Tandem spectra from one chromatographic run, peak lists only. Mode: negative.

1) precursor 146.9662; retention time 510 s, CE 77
1. 45.9935,4
2. 61.9885,100

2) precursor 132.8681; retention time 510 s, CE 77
1. 53.9224,2
2. 90.1175,3
3. 132.8681,100

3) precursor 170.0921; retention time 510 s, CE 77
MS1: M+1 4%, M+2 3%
1. 66.0553,21
2. 72.0094,32
3. 153.0657,100
4. 170.0922,65

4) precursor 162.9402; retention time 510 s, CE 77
1. 61.9885,100
2. 125.1904,12
3. 126.6082,11
4. 144.0492,12

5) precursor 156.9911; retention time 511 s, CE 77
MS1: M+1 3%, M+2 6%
1. 59.0140,100

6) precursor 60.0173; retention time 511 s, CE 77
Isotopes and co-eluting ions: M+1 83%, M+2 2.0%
1. 60.0173,100

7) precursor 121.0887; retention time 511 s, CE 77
1. 50.2418,8
2. 54.2016,8
3. 121.0888,100

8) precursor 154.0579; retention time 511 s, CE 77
1. 47.9995,100
2. 66.0575,12
3. 82.9942,11
4. 106.0998,12

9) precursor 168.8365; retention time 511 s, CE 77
1. 48.3115,27
2. 131.2760,36
3. 168.8367,100

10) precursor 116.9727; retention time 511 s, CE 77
1. 71.0506,6
2. 73.0296,100
3. 99.0092,9
4. 99.9263,8

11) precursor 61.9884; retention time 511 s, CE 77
1. 45.9935,7
2. 61.9885,100

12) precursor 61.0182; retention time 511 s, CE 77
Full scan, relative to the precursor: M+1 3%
1. 61.0182,100

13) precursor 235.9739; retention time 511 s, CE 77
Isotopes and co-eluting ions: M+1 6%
1. 50.4842,10
2. 59.0139,100
3. 63.8274,10
4. 72.2761,10
5. 94.3574,11
6. 138.1191,10
7. 216.4400,9

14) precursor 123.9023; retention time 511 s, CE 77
1. 43.3267,7
2. 51.2175,7
3. 123.9024,100

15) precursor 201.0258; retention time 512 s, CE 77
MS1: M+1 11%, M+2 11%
1. 59.0140,100
2. 157.0359,6
3. 201.0256,8

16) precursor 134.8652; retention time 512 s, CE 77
1. 60.9567,3
2. 66.9059,3
3. 92.0255,4
4. 120.9370,3
5. 127.0056,3
6. 134.8657,100

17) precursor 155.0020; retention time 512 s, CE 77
1. 48.5568,100
2. 51.4271,91
3. 53.3828,81
4. 55.2852,89
5. 77.5239,95
6. 79.1794,93

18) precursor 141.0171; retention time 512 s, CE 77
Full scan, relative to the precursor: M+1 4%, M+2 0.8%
1. 59.0139,100

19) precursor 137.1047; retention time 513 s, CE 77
1. 94.9806,8
2. 137.1048,100

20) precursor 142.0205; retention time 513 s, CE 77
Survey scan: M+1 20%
1. 49.9900,18
2. 59.0139,91
3. 60.0173,100
4. 93.9946,21

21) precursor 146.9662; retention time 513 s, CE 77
1. 45.9936,3
2. 61.9885,100

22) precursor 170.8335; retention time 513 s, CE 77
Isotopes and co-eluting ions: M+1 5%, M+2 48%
1. 67.4580,9
2. 75.8530,9
3. 159.4406,8
4. 161.6284,10
5. 170.8338,100

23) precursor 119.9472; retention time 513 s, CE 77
1. 45.0693,7
2. 61.9886,100
3. 77.9714,8
4. 94.1086,7

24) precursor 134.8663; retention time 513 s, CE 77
1. 53.9919,3
2. 92.0255,7
3. 134.8657,100

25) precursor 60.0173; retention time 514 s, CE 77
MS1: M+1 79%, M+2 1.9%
1. 60.0173,100

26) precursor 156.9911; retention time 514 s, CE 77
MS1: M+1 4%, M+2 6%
1. 59.0139,100

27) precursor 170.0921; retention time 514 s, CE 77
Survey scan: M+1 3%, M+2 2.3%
1. 48.0250,22
2. 72.0094,39
3. 117.8709,26
4. 153.0659,100
5. 170.0921,53

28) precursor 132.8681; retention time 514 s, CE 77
1. 40.8918,3
2. 41.8356,3
3. 48.8682,3
4. 54.4954,3
5. 101.4900,3
6. 132.8681,100

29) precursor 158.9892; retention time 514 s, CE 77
1. 45.4090,17
2. 45.5127,17
3. 59.0138,100
4. 79.7509,19
5. 116.9291,41

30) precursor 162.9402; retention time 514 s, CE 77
1. 53.9629,16
2. 55.6596,14
3. 59.4830,17
4. 61.9886,100
5. 66.8677,15
6. 100.7355,18
7. 156.0130,17

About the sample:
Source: Escherichia coli
Acquired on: Thermo Orbitrap Exploris 240
Preparation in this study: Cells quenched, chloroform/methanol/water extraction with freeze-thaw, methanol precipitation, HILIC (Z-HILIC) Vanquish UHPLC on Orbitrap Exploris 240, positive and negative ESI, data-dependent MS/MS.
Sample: material: bacterial cell pellet; time: 4 h; dose: 4x MIC; strain: clinical isolate
Study: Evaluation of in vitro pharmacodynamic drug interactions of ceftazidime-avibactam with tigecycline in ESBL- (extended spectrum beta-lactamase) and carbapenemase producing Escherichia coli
